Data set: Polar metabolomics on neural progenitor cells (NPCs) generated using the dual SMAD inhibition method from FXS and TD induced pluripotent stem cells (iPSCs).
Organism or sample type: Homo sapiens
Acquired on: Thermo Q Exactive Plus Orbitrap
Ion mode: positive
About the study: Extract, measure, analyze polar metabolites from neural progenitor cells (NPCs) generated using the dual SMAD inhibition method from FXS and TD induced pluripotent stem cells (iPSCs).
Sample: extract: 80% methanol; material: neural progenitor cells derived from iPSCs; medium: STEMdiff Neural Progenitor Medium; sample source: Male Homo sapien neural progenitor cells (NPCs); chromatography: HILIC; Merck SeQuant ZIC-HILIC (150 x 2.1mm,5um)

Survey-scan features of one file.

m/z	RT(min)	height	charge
110.072	9.31	1.6e6	1
164.008	9.33	1.7e6	-
283.045	9.35	3.6e6	1
305.027	9.35	9.9e5	-
424.064	9.35	7.0e5	-
142.026	9.38	1.2e7	1
459.903	9.47	1.5e6	1
416.860	9.54	2.8e6	1
336.894	9.54	1.4e6	1
438.842	9.54	9.4e5	1
335.074	9.57	8.9e5	1
74.097	9.59	4.8e6	-
268.103	9.59	8.7e5	1
139.123	9.59	7.2e5	-
104.107	9.64	7.5e6	-
223.075	9.66	3.4e6	1
447.067	9.73	1.0e6	1
324.059	9.73	8.4e5	1
389.132	9.73	7.9e5	1
104.107	9.76	3.0e7	-
88.076	9.76	2.8e6	-
131.118	9.78	5.9e6	1
114.092	9.78	2.3e6	1
310.113	9.78	1.8e6	1
104.107	9.85	3.6e7	1
198.027	9.88	4.3e6	1
74.097	9.90	4.8e6	-
570.999	9.92	1.1e6	1
508.003	9.95	1.2e7	1
529.970	9.95	2.3e6	1
136.062	9.95	1.4e6	1
584.089	9.95	1.2e6	1
405.009	9.97	3.6e6	1
422.036	9.97	1.8e6	1
265.112	10.04	6.3e6	1
291.130	10.04	4.2e6	1
122.071	10.07	1.7e6	1
205.155	10.09	8.2e5	1
283.019	10.19	7.7e5	-
74.061	10.21	7.5e5	-
74.097	10.23	4.9e6	-
305.098	10.28	3.4e7	1
350.155	10.28	2.7e7	1
148.060	10.28	1.1e7	1
327.080	10.28	8.0e6	1
631.170	10.28	2.5e6	1
84.045	10.28	1.5e6	1
343.054	10.28	1.3e6	1
115.123	10.28	1.1e6	-
287.087	10.28	9.6e5	1
104.107	10.33	1.5e6	-
242.642	10.47	8.8e5	2
336.140	10.47	8.8e5	1
709.934	10.50	1.0e6	-
709.791	10.50	7.7e5	-
710.220	10.50	7.4e5	-
74.097	10.52	5.1e6	-
710.077	10.57	9.0e5	-
142.948	10.57	7.2e5	-
74.097	10.59	5.0e6	-
238.038	10.62	7.0e5	-
203.150	10.71	2.1e6	1
613.159	10.78	1.3e7	1
307.083	10.78	2.4e6	2
635.142	10.78	2.0e6	1
263.087	10.83	7.8e5	1
249.072	10.85	2.6e6	1
74.097	10.93	5.1e6	-
484.976	10.95	2.1e6	1
502.002	10.95	1.1e6	1
100.112	11.05	1.2e6	-
215.016	11.09	9.7e5	1
88.076	11.12	3.0e6	-
322.993	11.14	3.3e6	1
362.985	11.14	1.3e6	1
341.003	11.14	1.3e6	1
74.097	11.19	5.5e6	-
306.093	11.38	1.0e6	1
189.160	11.41	4.1e6	1
133.097	11.62	1.0e6	1
74.097	11.96	5.4e6	-
74.097	12.01	5.6e6	-
132.077	12.13	1.8e6	-
131.086	12.13	1.4e6	-
239.106	12.13	9.4e5	-
128.954	12.13	8.5e5	-
88.076	12.17	3.2e6	-
88.076	12.27	3.2e6	-
142.948	12.29	6.8e5	-
123.041	12.32	1.7e6	-
325.160	12.34	1.2e6	1
251.160	12.36	1.8e6	1
130.086	12.36	6.8e5	-
137.071	12.39	1.3e8	1
138.068	12.39	9.1e5	1
137.076	12.44	9.5e5	-
115.123	12.46	1.1e6	-
137.067	12.48	7.1e5	-
88.076	12.51	3.3e6	-
72.082	12.51	1.4e6	-
